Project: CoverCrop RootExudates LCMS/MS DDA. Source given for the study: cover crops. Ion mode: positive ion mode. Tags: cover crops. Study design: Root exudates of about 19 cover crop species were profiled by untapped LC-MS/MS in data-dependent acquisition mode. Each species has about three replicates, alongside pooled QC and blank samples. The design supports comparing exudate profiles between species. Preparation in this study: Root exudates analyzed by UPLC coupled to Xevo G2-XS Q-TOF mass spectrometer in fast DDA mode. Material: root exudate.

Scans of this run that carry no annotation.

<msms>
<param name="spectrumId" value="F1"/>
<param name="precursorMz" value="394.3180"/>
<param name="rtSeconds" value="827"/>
<masses>312.3212 312.3351 210.1272 95.0864 135.1290 252.1799 394.3131 322.2673 307.2388 223.1566 323.2535 107.0931 313.3332 239.1899 193.2075 189.1701 253.1620 274.2721 319.3354</masses>
<heights>1.000 0.948 0.648 0.629 0.467 0.418 0.334 0.305 0.280 0.266 0.236 0.226 0.219 0.207 0.202 0.197 0.192 0.192 0.182</heights>
</msms>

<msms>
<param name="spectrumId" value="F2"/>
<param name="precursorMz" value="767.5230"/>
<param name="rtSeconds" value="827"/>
<masses>767.5250 601.2456 623.4184 692.4812 750.6255 408.2126 186.1251 750.4276 121.0981 652.1925 309.2375 436.3511 573.3678 665.9512 721.6174 733.3833 191.1755 550.4940 569.3552 578.5109 749.6345 337.3031</masses>
<heights>1.000 0.070 0.067 0.044 0.040 0.038 0.030 0.030 0.027 0.027 0.025 0.025 0.025 0.025 0.025 0.025 0.024 0.024 0.024 0.024 0.024 0.023</heights>
</msms>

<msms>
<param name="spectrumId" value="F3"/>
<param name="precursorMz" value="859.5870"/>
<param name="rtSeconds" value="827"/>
<masses>859.5822 759.5306 423.3586 101.0971 97.0689 636.3721 322.1671 447.3668 710.8578 427.3787 431.2789 725.2314 797.4996</masses>
<heights>1.000 0.171 0.079 0.062 0.052 0.050 0.035 0.032 0.032 0.030 0.030 0.030 0.030</heights>
</msms>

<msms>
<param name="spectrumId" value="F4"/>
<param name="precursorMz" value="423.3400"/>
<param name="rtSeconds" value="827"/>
<masses>133.0949 121.1032 259.1171 387.3473 311.1697 109.1051 93.0729 123.1192 123.1289 373.3819 81.0688 159.0938 383.3447 138.1295 253.1046 259.2196 105.0744 234.2291 249.2707 125.1319 203.1497 153.1658</masses>
<heights>1.000 0.962 0.830 0.811 0.774 0.754 0.736 0.736 0.717 0.698 0.679 0.566 0.566 0.547 0.547 0.547 0.490 0.490 0.490 0.472 0.453 0.434</heights>
</msms>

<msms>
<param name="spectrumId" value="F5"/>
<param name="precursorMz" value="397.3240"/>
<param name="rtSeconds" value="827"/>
<masses>204.0944 95.0853 93.0586 109.1031 111.1180 255.2169 341.0357 163.1181 97.0981 357.3205 110.1102 236.2663 97.1034 180.0764 230.1556 81.0713 175.1470 77.0082 179.1823 123.1140 133.0645 135.0258</masses>
<heights>1.000 0.645 0.481 0.462 0.423 0.298 0.298 0.279 0.278 0.260 0.240 0.240 0.222 0.212 0.212 0.202 0.202 0.192 0.192 0.173 0.173 0.173</heights>
</msms>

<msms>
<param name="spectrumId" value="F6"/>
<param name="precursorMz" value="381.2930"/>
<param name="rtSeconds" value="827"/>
<masses>191.1807 233.2195 149.1340 185.1417 150.0640 341.2189 341.0271 270.2745 243.1738 163.1431 163.1498 363.2973 241.1823 270.2253 81.0692 139.0402 143.0849 217.0799 222.0884 206.1924 215.1723 364.1440</masses>
<heights>1.000 0.814 0.767 0.721 0.698 0.698 0.628 0.605 0.581 0.557 0.536 0.512 0.488 0.488 0.465 0.465 0.465 0.465 0.465 0.442 0.442 0.442</heights>
</msms>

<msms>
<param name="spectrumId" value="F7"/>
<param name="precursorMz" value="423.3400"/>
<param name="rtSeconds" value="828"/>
<masses>149.1354 276.2808 109.1059 111.1199 383.3375 205.1275 167.0310 121.0983 295.2398 195.1137 346.3677 87.0286 137.1372 406.3571 177.1588 374.3975 81.0698 317.3221 381.2007 163.1506 203.1844 261.2533</masses>
<heights>1.000 0.844 0.750 0.594 0.547 0.531 0.516 0.500 0.500 0.484 0.484 0.469 0.469 0.469 0.437 0.391 0.375 0.375 0.375 0.359 0.344 0.344</heights>
</msms>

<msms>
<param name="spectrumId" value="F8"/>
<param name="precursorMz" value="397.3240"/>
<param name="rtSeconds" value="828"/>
<masses>223.2484 260.2199 355.2430 77.0392 245.2217 79.0585 87.0280 125.1295 137.1356 297.2404 121.1056 397.3232 81.0361 107.0865 133.1050 149.0938 211.0987 288.2319 123.1268 233.2187 93.0708 107.0811</masses>
<heights>1.000 1.000 0.673 0.491 0.473 0.437 0.437 0.437 0.437 0.418 0.382 0.382 0.364 0.364 0.364 0.364 0.364 0.364 0.346 0.346 0.327 0.327</heights>
</msms>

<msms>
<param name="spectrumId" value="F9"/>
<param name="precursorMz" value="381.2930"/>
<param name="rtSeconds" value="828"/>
<masses>215.1423 213.1729 381.2908 157.0994 115.0650 109.1031 201.1287 244.1868 85.1021 331.3518 341.0165 105.0406 109.0973 243.2152 290.2846 293.1486 123.1178 137.1420 253.1069 139.0012 215.1833 267.1255</masses>
<heights>1.000 0.915 0.834 0.724 0.681 0.680 0.660 0.575 0.532 0.532 0.532 0.511 0.426 0.426 0.426 0.426 0.404 0.404 0.404 0.383 0.383 0.383</heights>
</msms>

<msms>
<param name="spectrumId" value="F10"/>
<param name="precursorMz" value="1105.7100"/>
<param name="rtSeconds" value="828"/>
<masses>615.5101 700.4199 1023.9599 110.0954 342.7115 1065.9495 980.2145 1092.1487 1103.3474 750.6262 1032.6073</masses>
<heights>1.000 0.518 0.464 0.429 0.393 0.375 0.357 0.357 0.357 0.339 0.321</heights>
</msms>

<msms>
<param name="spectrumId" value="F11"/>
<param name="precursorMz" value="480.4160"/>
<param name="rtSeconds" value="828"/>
<masses>210.1482 128.0715 211.1527 210.1601 128.0799 111.0463 182.1539 100.0818 110.0629 195.1188 262.0020 182.1455 112.0453 175.0963 435.2352 101.0563 82.0676 462.2476 100.1149 129.0523 201.1266 196.1118</masses>
<heights>1.000 0.463 0.208 0.186 0.149 0.138 0.098 0.092 0.080 0.059 0.052 0.047 0.044 0.042 0.040 0.027 0.025 0.025 0.024 0.022 0.022 0.021</heights>
</msms>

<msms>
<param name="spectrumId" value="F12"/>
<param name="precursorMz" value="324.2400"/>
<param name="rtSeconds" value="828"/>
<masses>225.1634 212.1536 187.1527 199.0573 102.0895 215.8928 239.1718 241.1966 242.1953 267.1934 187.1190 226.1543</masses>
<heights>1.000 0.666 0.641 0.590 0.564 0.564 0.564 0.564 0.513 0.487 0.462 0.462</heights>
</msms>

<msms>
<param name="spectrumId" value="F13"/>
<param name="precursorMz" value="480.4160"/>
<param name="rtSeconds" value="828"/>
<masses>210.1487 128.0723 182.1558 111.0487 211.1505 111.0387 211.1622 100.1132 100.0784 441.3082 83.0843 101.0582 394.4209 399.7677 100.0725 327.2218 439.2981 129.0923 82.0679 319.1748 133.1024 256.1122</masses>
<heights>1.000 0.306 0.232 0.115 0.057 0.039 0.038 0.035 0.033 0.029 0.024 0.020 0.020 0.017 0.016 0.016 0.016 0.015 0.015 0.014 0.013 0.013</heights>
</msms>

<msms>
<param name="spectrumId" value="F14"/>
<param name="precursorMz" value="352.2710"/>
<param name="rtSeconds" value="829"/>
<masses>308.1549 280.0938 170.1084 253.1951 241.0915 161.1361 225.1508 213.0726 236.1436 293.1714 337.2756 350.2825 149.0588 230.1388 103.0711 239.1565 81.0676 172.0720 295.1452 297.2510 67.0532 135.1244</masses>
<heights>1.000 0.694 0.551 0.531 0.418 0.316 0.286 0.276 0.255 0.245 0.245 0.245 0.235 0.235 0.224 0.224 0.214 0.214 0.214 0.214 0.204 0.204</heights>
</msms>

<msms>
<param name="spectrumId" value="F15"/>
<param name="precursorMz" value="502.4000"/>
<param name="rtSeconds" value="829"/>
<masses>502.3925 295.1792 135.0786 461.3845 135.0892 391.2042 133.0703 420.4039 475.2461 484.3729 333.3181 420.9724 253.2111 426.8740 335.8030 379.7930 461.3659 162.1035 178.1045 277.1561 296.1854 463.3999</masses>
<heights>1.000 0.998 0.649 0.351 0.225 0.225 0.157 0.126 0.120 0.115 0.110 0.110 0.105 0.105 0.099 0.099 0.099 0.094 0.094 0.094 0.094 0.094</heights>
</msms>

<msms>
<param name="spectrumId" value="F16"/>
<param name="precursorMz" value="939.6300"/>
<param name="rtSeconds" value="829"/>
<masses>327.2683 754.8229 894.5377 444.2410 692.6517 179.1295 486.3806 894.6967 445.3889 719.2720 854.0867 922.5130 342.2820 679.4548 698.7897 771.4897 222.0725 589.3186 174.1205 348.1967 592.1846 860.5654</masses>
<heights>1.000 0.968 0.968 0.807 0.807 0.774 0.774 0.742 0.710 0.710 0.710 0.678 0.645 0.645 0.645 0.645 0.613 0.613 0.581 0.581 0.581 0.581</heights>
</msms>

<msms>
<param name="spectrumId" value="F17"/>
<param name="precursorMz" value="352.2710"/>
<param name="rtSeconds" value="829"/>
<masses>279.1023 201.0526 226.1831 196.0956 213.1062 180.1130 208.1271 252.1826 198.1195</masses>
<heights>1.000 0.484 0.463 0.389 0.274 0.263 0.253 0.253 0.242</heights>
</msms>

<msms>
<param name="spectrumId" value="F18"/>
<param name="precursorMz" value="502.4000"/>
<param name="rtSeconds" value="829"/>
<masses>295.1825 135.0801 296.1814 392.3043 420.4948 259.1717 311.1181 277.1675 278.1698 425.3623 370.2336 149.1312 303.1212 485.4082 179.1439 431.3277 74.1017 147.0746 259.0823 485.3496</masses>
<heights>1.000 0.667 0.476 0.464 0.417 0.345 0.298 0.274 0.274 0.274 0.262 0.250 0.250 0.250 0.238 0.238 0.226 0.226 0.226 0.214</heights>
</msms>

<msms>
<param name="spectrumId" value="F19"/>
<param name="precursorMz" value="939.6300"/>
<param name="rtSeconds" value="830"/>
<masses>939.6210 145.1127 149.0291 898.9450 341.2861 324.3215 631.9008 697.0700 867.5564 261.1204 549.2640 682.4418 859.6415</masses>
<heights>1.000 0.034 0.030 0.025 0.023 0.019 0.019 0.018 0.018 0.017 0.017 0.017 0.017</heights>
</msms>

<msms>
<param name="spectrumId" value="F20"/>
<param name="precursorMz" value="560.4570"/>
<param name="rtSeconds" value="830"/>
<masses>129.0627 132.1048 224.1551 487.3904 253.2234 179.1792 227.1287 515.3535 263.2229 273.2281 292.1453 469.2910</masses>
<heights>1.000 0.963 0.963 0.963 0.889 0.852 0.703 0.703 0.667 0.667 0.667 0.667</heights>
</msms>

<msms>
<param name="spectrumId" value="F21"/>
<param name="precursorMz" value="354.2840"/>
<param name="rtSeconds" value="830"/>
<masses>267.1813 319.2767 207.9667 88.0762 145.1037 254.1941 354.2823 174.1270 214.1606 257.1618 166.0439 253.1059 324.2588 150.0964 184.1122 282.1469 207.9593</masses>
<heights>1.000 0.977 0.779 0.600 0.600 0.578 0.556 0.533 0.533 0.511 0.489 0.467 0.422 0.400 0.400 0.400 0.336</heights>
</msms>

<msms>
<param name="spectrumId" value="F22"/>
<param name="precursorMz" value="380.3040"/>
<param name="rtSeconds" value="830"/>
<masses>167.1416 213.1692 242.1678 217.1928 177.1619 175.1199 298.3102 215.1766 81.0698 137.1282 319.1624 341.0140 241.0614 95.0424 175.0640 227.1472 321.1422 161.0947 317.2838 342.3093 373.9857 161.1220</masses>
<heights>1.000 0.906 0.881 0.857 0.738 0.643 0.643 0.595 0.572 0.572 0.572 0.572 0.524 0.500 0.500 0.500 0.500 0.476 0.476 0.453 0.453 0.429</heights>
</msms>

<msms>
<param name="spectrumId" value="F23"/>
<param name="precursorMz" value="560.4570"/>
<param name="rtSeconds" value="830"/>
<masses>171.1448 215.1521 196.1410 149.1323 88.0797 330.2821 420.2734 398.2885 529.2861 254.2913 503.2667 109.1019 284.2655 503.1489</masses>
<heights>1.000 0.653 0.514 0.403 0.389 0.375 0.347 0.333 0.333 0.306 0.292 0.250 0.250 0.250</heights>
</msms>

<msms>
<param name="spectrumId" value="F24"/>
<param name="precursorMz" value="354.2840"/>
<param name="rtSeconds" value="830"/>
<masses>107.0945 354.2800 109.1048 159.1209 214.0800 131.0917 122.0997 171.1143 79.0599 309.1659 102.0895 310.1508 313.3281 100.1057 199.1424 261.0560 262.1667 313.1573 159.1019 245.1598 256.1149 310.2572</masses>
<heights>1.000 0.886 0.841 0.795 0.750 0.727 0.704 0.614 0.591 0.545 0.500 0.500 0.477 0.454 0.454 0.454 0.454 0.454 0.432 0.432 0.409 0.409</heights>
</msms>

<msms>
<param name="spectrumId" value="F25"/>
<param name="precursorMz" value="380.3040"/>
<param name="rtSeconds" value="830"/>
<masses>305.7272 104.0598 160.0715 344.4098 95.0950 173.1334 170.0973 193.0798 177.1619 89.0620 102.1284 296.2405 331.3340 267.1741 352.2019 267.2068 363.2036 69.0697 123.1215 129.0825 259.2393 283.2247</masses>
<heights>1.000 0.845 0.507 0.455 0.442 0.364 0.325 0.312 0.299 0.286 0.273 0.273 0.273 0.260 0.260 0.247 0.247 0.234 0.234 0.234 0.234 0.234</heights>
</msms>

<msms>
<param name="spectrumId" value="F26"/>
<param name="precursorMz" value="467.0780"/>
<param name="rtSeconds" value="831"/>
<masses>95.0916 133.0896 425.3874 202.1248 226.1643 155.0323 165.0855 284.1726 419.3391 157.0824 260.1231 380.2544 89.0626 145.1259 239.2374 159.1168 283.1811 366.1633 164.9185 283.1696 299.2379 427.3957</masses>
<heights>1.000 0.651 0.329 0.280 0.273 0.217 0.175 0.168 0.168 0.161 0.161 0.161 0.147 0.147 0.147 0.140 0.140 0.140 0.126 0.126 0.126 0.126</heights>
</msms>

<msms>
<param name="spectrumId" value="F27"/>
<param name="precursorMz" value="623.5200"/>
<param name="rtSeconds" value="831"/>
<masses>365.3162 115.0861 383.3365 383.3554 115.0944 583.3289 568.3248 431.2791 347.3018 366.3067 383.3121 366.3195 444.2092 467.1614 164.1133 368.3349 499.8370 584.2377 204.1541 213.2214 323.3209 460.3074</masses>
<heights>1.000 0.280 0.269 0.104 0.070 0.065 0.061 0.059 0.057 0.057 0.056 0.051 0.046 0.040 0.037 0.037 0.037 0.035 0.033 0.033 0.033 0.032</heights>
</msms>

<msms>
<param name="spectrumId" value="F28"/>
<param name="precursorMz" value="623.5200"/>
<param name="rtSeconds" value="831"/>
<masses>365.3171 115.0866 383.3232 383.3359 366.3243 141.0727 623.5240 347.3071 116.0077 348.3020 141.0677 473.3602 366.3379 561.4788 116.0872 487.4088 323.3023 367.2308 70.0651 251.2412 367.3102 560.3627</masses>
<heights>1.000 0.457 0.267 0.196 0.174 0.160 0.125 0.122 0.064 0.064 0.054 0.054 0.053 0.053 0.041 0.040 0.039 0.037 0.033 0.033 0.033 0.032</heights>
</msms>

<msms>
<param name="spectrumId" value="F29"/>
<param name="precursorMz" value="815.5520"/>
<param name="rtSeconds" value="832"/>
<masses>815.5634 742.5284 522.2423 350.2151 335.1984 482.2147 383.3194 460.3486 537.4058 669.4472 769.5139 279.1017 466.2890 800.6979 389.2840</masses>
<heights>1.000 0.057 0.040 0.038 0.037 0.031 0.027 0.027 0.027 0.026 0.026 0.024 0.024 0.023 0.019</heights>
</msms>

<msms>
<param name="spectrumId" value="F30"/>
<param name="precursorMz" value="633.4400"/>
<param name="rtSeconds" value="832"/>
<masses>597.5326 401.2747 335.2809 280.1594 227.2009 336.3364 419.4716 466.8002 561.5125 123.0973 277.2107</masses>
<heights>1.000 0.679 0.509 0.434 0.377 0.377 0.377 0.358 0.358 0.340 0.340</heights>
</msms>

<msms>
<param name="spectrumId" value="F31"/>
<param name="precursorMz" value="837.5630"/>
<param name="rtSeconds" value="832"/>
<masses>837.5620 293.1708 309.2773 681.3474 341.3283 747.2983 309.2610 564.0676 278.2062 414.3324 189.0941 262.1944 439.3347 534.4628 757.4877 820.5394 607.5215 629.3654 770.8399</masses>
<heights>1.000 0.127 0.066 0.056 0.054 0.052 0.048 0.044 0.042 0.042 0.040 0.040 0.040 0.040 0.040 0.040 0.036 0.036 0.036</heights>
</msms>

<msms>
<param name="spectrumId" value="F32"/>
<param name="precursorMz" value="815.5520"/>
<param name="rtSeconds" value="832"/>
<masses>815.5618 524.2965 723.4893 219.1439 775.9321 366.0238 586.6057 455.3167 265.2439 360.7446 798.5108 221.1253 527.3576 355.0749 695.4943 183.1123 549.5676 653.5933 473.4576 551.0299 579.4087 601.4312</masses>
<heights>1.000 0.061 0.060 0.047 0.047 0.038 0.034 0.031 0.029 0.029 0.028 0.027 0.027 0.026 0.026 0.024 0.024 0.024 0.023 0.023 0.023 0.023</heights>
</msms>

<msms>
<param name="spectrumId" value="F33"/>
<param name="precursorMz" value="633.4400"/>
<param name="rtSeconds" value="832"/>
<masses>350.2396 206.1560 261.1762 353.1631 64.9830 128.1073 149.0943 332.1493 405.2259 416.1820 443.3233 551.9420 378.2076 133.0869 179.1541 249.1902 335.2792 337.2857 483.5477 571.4749 348.2131 598.4932</masses>
<heights>1.000 0.927 0.683 0.634 0.610 0.610 0.610 0.610 0.610 0.610 0.585 0.585 0.561 0.537 0.488 0.488 0.488 0.488 0.488 0.488 0.463 0.463</heights>
</msms>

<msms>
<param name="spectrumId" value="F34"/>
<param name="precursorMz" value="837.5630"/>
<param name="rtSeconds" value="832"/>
<masses>837.5510 113.1374 704.5449 600.2450 435.3641 701.1954 430.2881 453.3901 773.7133 341.3365 137.1253 527.8339 579.4924 774.5382 471.3095 477.0071 821.6033 419.3369 549.1314 798.2719 283.3027 284.3069</masses>
<heights>1.000 0.241 0.135 0.113 0.106 0.106 0.103 0.089 0.089 0.078 0.074 0.074 0.074 0.074 0.071 0.071 0.071 0.067 0.067 0.067 0.064 0.064</heights>
</msms>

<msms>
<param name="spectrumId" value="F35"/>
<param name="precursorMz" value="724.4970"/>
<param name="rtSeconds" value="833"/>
<masses>679.4521 680.4514 623.3798 680.4779 724.5054 624.3954 661.4363 567.3265 511.2634 607.3845 568.3149 567.3047 662.4468 149.1042 681.4617 625.3982 215.0731 354.8187 385.1672 642.2803 234.1309 689.5080</masses>
<heights>1.000 0.426 0.320 0.158 0.156 0.144 0.059 0.056 0.040 0.040 0.038 0.037 0.036 0.025 0.025 0.022 0.022 0.020 0.019 0.017 0.017 0.017</heights>
</msms>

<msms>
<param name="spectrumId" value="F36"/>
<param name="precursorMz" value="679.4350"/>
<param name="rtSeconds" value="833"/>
<masses>567.3242 623.3897 661.4404 624.3959 511.2723 568.3253 605.3674 549.3100 551.3376 662.4563 661.4149 606.3926 623.4188 624.4411 551.2889 270.2092 383.1550 362.2325 512.2820 552.3245 267.1308 207.0743</masses>
<heights>1.000 0.723 0.560 0.423 0.254 0.181 0.176 0.173 0.172 0.169 0.130 0.122 0.111 0.099 0.079 0.078 0.073 0.070 0.062 0.062 0.059 0.058</heights>
</msms>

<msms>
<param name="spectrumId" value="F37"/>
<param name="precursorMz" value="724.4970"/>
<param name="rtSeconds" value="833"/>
<masses>679.4470 680.4539 623.3875 567.3350 661.4386 624.3840 681.4574 624.4119 607.3940 511.2619 662.4639 567.3524 551.3354 568.3408 606.3775 662.4412 568.3099 325.1728 312.7461 483.8845 495.2744 437.2233</masses>
<heights>1.000 0.515 0.398 0.096 0.090 0.085 0.056 0.046 0.044 0.031 0.027 0.025 0.020 0.018 0.018 0.015 0.014 0.014 0.012 0.011 0.011 0.010</heights>
</msms>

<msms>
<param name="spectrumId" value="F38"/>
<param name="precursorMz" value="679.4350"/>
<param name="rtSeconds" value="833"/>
<masses>567.3231 623.3851 679.4448 661.4375 605.3737 624.3943 511.2590 549.3201 606.3859 568.3260 662.4430 551.3327 568.3555 607.3918 493.2551 495.2642 661.4738 512.2720 549.3083 439.2067 606.3608 568.3031</masses>
<heights>1.000 0.917 0.706 0.536 0.464 0.451 0.346 0.246 0.227 0.211 0.193 0.190 0.142 0.137 0.119 0.119 0.118 0.110 0.108 0.079 0.069 0.063</heights>
</msms>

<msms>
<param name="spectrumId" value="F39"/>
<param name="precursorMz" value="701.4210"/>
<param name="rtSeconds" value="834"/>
<masses>701.4226 133.0956 559.3123 162.1171 573.3929 252.1616 674.4061 175.1019 335.1976 335.2444 631.3536 298.0767 492.3470 505.3494 519.2480 660.9677 503.3138</masses>
<heights>1.000 0.151 0.050 0.048 0.046 0.044 0.043 0.039 0.032 0.031 0.027 0.026 0.025 0.024 0.022 0.022 0.020</heights>
</msms>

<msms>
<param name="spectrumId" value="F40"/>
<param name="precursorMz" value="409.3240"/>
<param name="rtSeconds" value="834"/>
<masses>359.3707 285.0896 105.0756 107.0853 368.3790 123.1156 147.1163 125.1052 212.1734 369.3340 368.3943 221.2247 323.1321 177.1683 72.0887 104.9436 149.1286 175.1463 186.0991 227.0798 311.2428 313.1182</masses>
<heights>1.000 0.740 0.545 0.533 0.481 0.455 0.364 0.351 0.351 0.351 0.334 0.312 0.299 0.286 0.260 0.260 0.260 0.260 0.260 0.260 0.260 0.260</heights>
</msms>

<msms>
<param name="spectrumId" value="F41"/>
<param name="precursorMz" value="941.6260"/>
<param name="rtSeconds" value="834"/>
<masses>941.6154 471.3206 485.1894 694.4528 754.1541 566.0615 856.6939 467.2771 526.3351 680.9822 627.4572 896.5229 313.0865 327.2637 367.2180 730.8072 204.1700 644.0609 738.9190</masses>
<heights>1.000 0.031 0.025 0.020 0.020 0.018 0.018 0.017 0.016 0.014 0.013 0.013 0.012 0.012 0.012 0.012 0.011 0.011 0.011</heights>
</msms>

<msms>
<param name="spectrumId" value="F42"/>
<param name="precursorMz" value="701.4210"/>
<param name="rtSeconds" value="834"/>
<masses>701.4241 503.3084 627.4700 619.2344 113.0643 257.1970 674.4700 580.9376 325.2612 501.3692 430.4511 439.9005 642.4095 491.3942 570.4782 658.3718 413.2659 629.5079 133.0848 533.3850 673.7744 232.1585</masses>
<heights>1.000 0.068 0.050 0.046 0.032 0.030 0.030 0.029 0.028 0.027 0.026 0.026 0.026 0.023 0.022 0.022 0.021 0.021 0.020 0.020 0.020 0.019</heights>
</msms>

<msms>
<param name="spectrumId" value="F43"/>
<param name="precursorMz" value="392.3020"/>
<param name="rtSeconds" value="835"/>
<masses>374.2294 93.0324 107.0887 308.2385 93.0602 135.1132 194.0948 279.1235 133.1063 250.1615 266.0562 307.2395 149.0579 209.1376 129.0852 193.1043 310.2090 139.9148 146.1029 281.1970 349.2193 268.2444</masses>
<heights>1.000 0.956 0.911 0.734 0.667 0.645 0.623 0.600 0.533 0.533 0.533 0.533 0.511 0.511 0.489 0.489 0.467 0.445 0.445 0.445 0.445 0.422</heights>
</msms>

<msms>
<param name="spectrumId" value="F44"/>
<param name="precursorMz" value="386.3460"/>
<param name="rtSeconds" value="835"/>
<masses>346.0224 149.1380 205.1055 105.0739 225.1686 357.7644 149.0465 149.9999 346.2656 108.0488 167.1461 253.1425 323.2413 121.0654 242.1250 271.1481 346.2449 71.0844 160.1046 203.0927 231.1931</masses>
<heights>1.000 0.589 0.554 0.500 0.500 0.500 0.429 0.429 0.429 0.411 0.375 0.375 0.375 0.357 0.357 0.357 0.357 0.339 0.339 0.339 0.321</heights>
</msms>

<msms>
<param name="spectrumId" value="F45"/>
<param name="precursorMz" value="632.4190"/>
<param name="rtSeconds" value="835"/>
<masses>438.7987 373.3330 137.1446 319.3150 305.1476 173.1322 337.3209 137.0970 363.2719 551.9669 495.3212 437.2858 505.3446 390.2319 247.1706 294.2371 174.1311 269.0962 369.3118 120.0563 377.3745 409.2710</masses>
<heights>1.000 0.648 0.547 0.472 0.432 0.391 0.317 0.297 0.283 0.270 0.229 0.196 0.182 0.169 0.162 0.162 0.142 0.142 0.142 0.135 0.135 0.135</heights>
</msms>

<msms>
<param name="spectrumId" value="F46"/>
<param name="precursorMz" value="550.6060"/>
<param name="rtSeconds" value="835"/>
<masses>495.2762 434.4174 225.1335 405.1700 439.2123 263.1971 93.0735 253.0925 309.2741 332.1111 337.9530 275.2393 379.2786 253.1567 383.1133 146.1200 191.1774 496.2635 130.0774 236.0636 282.2194 135.1153</masses>
<heights>1.000 0.913 0.891 0.826 0.783 0.717 0.674 0.674 0.630 0.565 0.565 0.544 0.544 0.522 0.522 0.500 0.500 0.500 0.478 0.435 0.435 0.413</heights>
</msms>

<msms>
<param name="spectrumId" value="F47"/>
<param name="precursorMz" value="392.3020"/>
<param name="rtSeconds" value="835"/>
<masses>135.1147 392.3010 109.1059 233.2282 294.2866 224.1405 281.2382 125.1387 121.1079 163.1500 95.0885 374.2133 177.1703 263.9250 323.2209 123.1209 270.1895 337.2714 115.9617 207.1000 187.1095 210.1285</masses>
<heights>1.000 0.674 0.528 0.517 0.461 0.427 0.427 0.416 0.404 0.382 0.371 0.371 0.348 0.348 0.303 0.281 0.281 0.258 0.236 0.236 0.225 0.225</heights>
</msms>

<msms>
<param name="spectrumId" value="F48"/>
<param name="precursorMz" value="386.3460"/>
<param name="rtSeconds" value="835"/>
<masses>93.0714 83.0836 259.1517 246.1252 249.0818 341.0259 216.1737 270.1478 133.0695 368.3398 201.0742 259.1248 372.3183 211.1515 153.1551 176.0692 245.1269 271.1524 285.1646 346.2678 88.0812 182.1518</masses>
<heights>1.000 0.760 0.660 0.560 0.560 0.560 0.520 0.520 0.480 0.480 0.460 0.440 0.440 0.420 0.400 0.400 0.400 0.400 0.400 0.400 0.360 0.360</heights>
</msms>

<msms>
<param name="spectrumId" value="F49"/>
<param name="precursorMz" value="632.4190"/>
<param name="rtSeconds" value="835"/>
<masses>192.0757 437.2727 400.1797 174.1460 525.3456 180.0845 496.3339 81.0734 307.1330 113.0637 211.0935 596.4008 85.0969 240.1155 277.2197 208.1318 487.1990 619.4075 632.4192 173.1106 175.1238 191.1816</masses>
<heights>1.000 0.842 0.698 0.651 0.603 0.492 0.492 0.476 0.413 0.381 0.381 0.365 0.349 0.349 0.349 0.333 0.333 0.333 0.333 0.318 0.318 0.318</heights>
</msms>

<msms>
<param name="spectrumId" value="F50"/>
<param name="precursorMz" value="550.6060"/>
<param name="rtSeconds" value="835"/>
<masses>511.2565 313.2622 141.0943 469.1033 125.0900 514.2285 541.4552 440.1376 495.1759 221.1921 282.2882 262.1671 366.3107 478.3662 522.4814 440.2202 468.9066 492.3777 163.1104 164.0857 371.3379 373.2566</masses>
<heights>1.000 0.976 0.732 0.707 0.659 0.610 0.610 0.585 0.585 0.561 0.537 0.512 0.488 0.488 0.488 0.463 0.463 0.463 0.439 0.439 0.439 0.439</heights>
</msms>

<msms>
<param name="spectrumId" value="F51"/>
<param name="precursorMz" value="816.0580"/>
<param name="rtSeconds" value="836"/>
<masses>816.0565 555.2933 335.2512 654.5864 204.1531 534.9321 83.0867 627.1219 351.2755 564.3627 788.1141 395.3362 510.3743 536.3815 410.3467 323.2854 583.5063 769.4819 355.0735 416.0289 436.3781 443.3346</masses>
<heights>1.000 0.036 0.027 0.020 0.012 0.012 0.011 0.011 0.010 0.010 0.010 0.010 0.010 0.010 0.010 0.009 0.009 0.009 0.008 0.008 0.008 0.008</heights>
</msms>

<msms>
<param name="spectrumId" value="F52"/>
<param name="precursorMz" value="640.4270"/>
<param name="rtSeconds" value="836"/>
<masses>586.3412 258.1302 516.4926 563.4008 115.0780 186.1249 455.3834 607.4185 595.3695 111.1163 375.2977 417.3737 181.1154 226.1620 495.4321 564.5037 596.5190 622.5867 222.0449 267.1699 495.4105 477.2697</masses>
<heights>1.000 0.911 0.689 0.667 0.556 0.534 0.534 0.511 0.489 0.467 0.467 0.467 0.445 0.445 0.445 0.445 0.445 0.445 0.422 0.422 0.422 0.400</heights>
</msms>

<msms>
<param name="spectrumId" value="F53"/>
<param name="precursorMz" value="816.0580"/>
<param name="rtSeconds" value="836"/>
<masses>816.0599 297.2859 403.3284 775.5139 223.1394 365.3337 726.9876 568.9165 569.8116 641.5120 561.3565 598.3398 429.3331 486.4178 355.0805 532.5004 781.5396 578.4321 226.0905 409.3566 449.1757 535.4680</masses>
<heights>1.000 0.026 0.025 0.018 0.017 0.015 0.014 0.013 0.013 0.013 0.012 0.012 0.012 0.011 0.011 0.011 0.010 0.010 0.009 0.009 0.009 0.009</heights>
</msms>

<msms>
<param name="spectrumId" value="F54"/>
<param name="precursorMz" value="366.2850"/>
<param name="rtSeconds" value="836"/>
<masses>257.2184 171.1210 307.0826 359.3453 105.0764 198.1370 146.0929 95.0158 295.2040 167.0713 317.3073 254.2436 95.0837 205.0852 295.9705 165.0818 326.9573 139.1073 226.0690 252.1539 324.9762 123.0768</masses>
<heights>1.000 0.725 0.706 0.686 0.666 0.627 0.608 0.529 0.529 0.490 0.490 0.470 0.451 0.451 0.451 0.431 0.431 0.412 0.412 0.412 0.412 0.372</heights>
</msms>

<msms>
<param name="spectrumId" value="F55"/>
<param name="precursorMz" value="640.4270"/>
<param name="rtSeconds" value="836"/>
<masses>528.3489 599.4131 279.0979 435.2680 457.2865 505.3241 406.9985 473.3589 283.2642 495.4400 497.4282 560.4777 327.1740 622.4492 624.4214 247.1659 622.3906 263.2350 599.3039 221.1383 319.1492 411.6615</masses>
<heights>1.000 0.878 0.755 0.673 0.633 0.551 0.510 0.510 0.490 0.490 0.490 0.490 0.449 0.449 0.429 0.408 0.408 0.388 0.388 0.367 0.367 0.367</heights>
</msms>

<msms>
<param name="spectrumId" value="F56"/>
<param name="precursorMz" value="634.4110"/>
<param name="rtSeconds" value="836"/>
<masses>115.1088 602.3233 291.2021 485.1021 368.3910 285.2286 590.5040 616.4948 327.2479 167.1046 266.1775 571.3628 120.0772 341.3456 580.4594</masses>
<heights>1.000 0.850 0.600 0.600 0.575 0.525 0.525 0.525 0.500 0.475 0.475 0.475 0.450 0.450 0.450</heights>
</msms>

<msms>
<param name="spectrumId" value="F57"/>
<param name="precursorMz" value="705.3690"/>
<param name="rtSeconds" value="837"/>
<masses>563.4012 343.2140 484.2852 173.1332 127.1120 661.3932 195.1118 279.1033 575.2449 585.3752 663.4531 223.0613 665.4492 222.1444 363.2323 321.2433 450.4342 633.5208 153.0599 375.2093 554.3742 607.4023</masses>
<heights>1.000 0.776 0.735 0.674 0.592 0.571 0.510 0.510 0.510 0.510 0.510 0.490 0.490 0.487 0.449 0.429 0.429 0.429 0.408 0.408 0.408 0.408</heights>
</msms>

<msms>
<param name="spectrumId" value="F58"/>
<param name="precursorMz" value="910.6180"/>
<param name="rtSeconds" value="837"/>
<masses>910.6230 523.4721 415.3304 479.2131 870.8804 525.2546 299.2542 397.3006 452.3394 297.1014 370.2534 593.3398 684.4310 903.6869</masses>
<heights>1.000 0.078 0.075 0.037 0.034 0.032 0.027 0.027 0.026 0.025 0.025 0.025 0.025 0.025</heights>
</msms>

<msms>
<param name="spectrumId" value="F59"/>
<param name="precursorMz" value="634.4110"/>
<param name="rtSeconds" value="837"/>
<masses>634.4048 439.2124 142.1332 511.3358 389.3901 446.3608 421.3078 173.1646 89.0674 378.3453 481.2128 495.4329 618.5999 57.0296 482.2199 596.4570 173.1575 117.0917 288.2415 431.2672 435.2733 515.9910</masses>
<heights>1.000 0.412 0.285 0.266 0.209 0.177 0.171 0.149 0.139 0.133 0.133 0.133 0.133 0.120 0.120 0.120 0.117 0.114 0.114 0.114 0.114 0.114</heights>
</msms>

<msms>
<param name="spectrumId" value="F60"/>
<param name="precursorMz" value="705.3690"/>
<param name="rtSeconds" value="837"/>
<masses>705.3663 649.5119 375.2428 663.4609 463.4767 451.2480 607.3878 585.3843 644.5390 321.2382 215.1446 332.2343 462.3857 211.1121 398.3922 87.0435 164.9140 642.4403 687.5927 269.1147 449.2353 577.3621</masses>
<heights>1.000 0.355 0.335 0.328 0.307 0.280 0.253 0.225 0.205 0.198 0.184 0.184 0.171 0.157 0.157 0.143 0.143 0.143 0.143 0.137 0.137 0.137</heights>
</msms>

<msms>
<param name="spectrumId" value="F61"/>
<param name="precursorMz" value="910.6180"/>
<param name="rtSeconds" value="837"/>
<masses>910.6090 769.4871 657.5319 637.5738 387.0195 405.2535 591.5135 629.4988 284.1768 530.3011 851.6118 341.3391 415.2885 487.3141 621.4169 801.5934 117.0858 341.3506 394.2351 762.0067 867.7382</masses>
<heights>1.000 0.103 0.098 0.086 0.080 0.072 0.072 0.063 0.060 0.060 0.060 0.058 0.058 0.058 0.055 0.055 0.052 0.052 0.052 0.052 0.052</heights>
</msms>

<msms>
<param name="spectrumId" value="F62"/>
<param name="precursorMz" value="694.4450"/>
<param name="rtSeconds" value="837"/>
<masses>649.4045 650.4174 593.3494 594.3464 650.3829 537.2605 593.3205 634.1655 651.4065 520.5022 301.1775 419.2419 595.3206 631.4013 116.9986 594.3141 694.4423 482.3079 341.3283 654.4230 391.2838 537.2850</masses>
<heights>1.000 0.335 0.239 0.169 0.139 0.069 0.062 0.052 0.047 0.039 0.034 0.033 0.032 0.030 0.029 0.029 0.028 0.027 0.026 0.024 0.023 0.023</heights>
</msms>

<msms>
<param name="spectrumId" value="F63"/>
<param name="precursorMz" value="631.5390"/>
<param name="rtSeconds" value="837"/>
<masses>631.5460 394.2972 331.1650 329.2007 583.9031 467.8188 262.1506 295.1686 613.4595 418.2962 505.3257 553.3490 251.1803 496.8245 195.1178 207.0834 294.2382 531.2225 550.9438 273.2064 573.2569 576.4144</masses>
<heights>1.000 0.461 0.285 0.261 0.231 0.200 0.185 0.177 0.177 0.169 0.169 0.169 0.161 0.161 0.154 0.154 0.154 0.154 0.154 0.146 0.146 0.138</heights>
</msms>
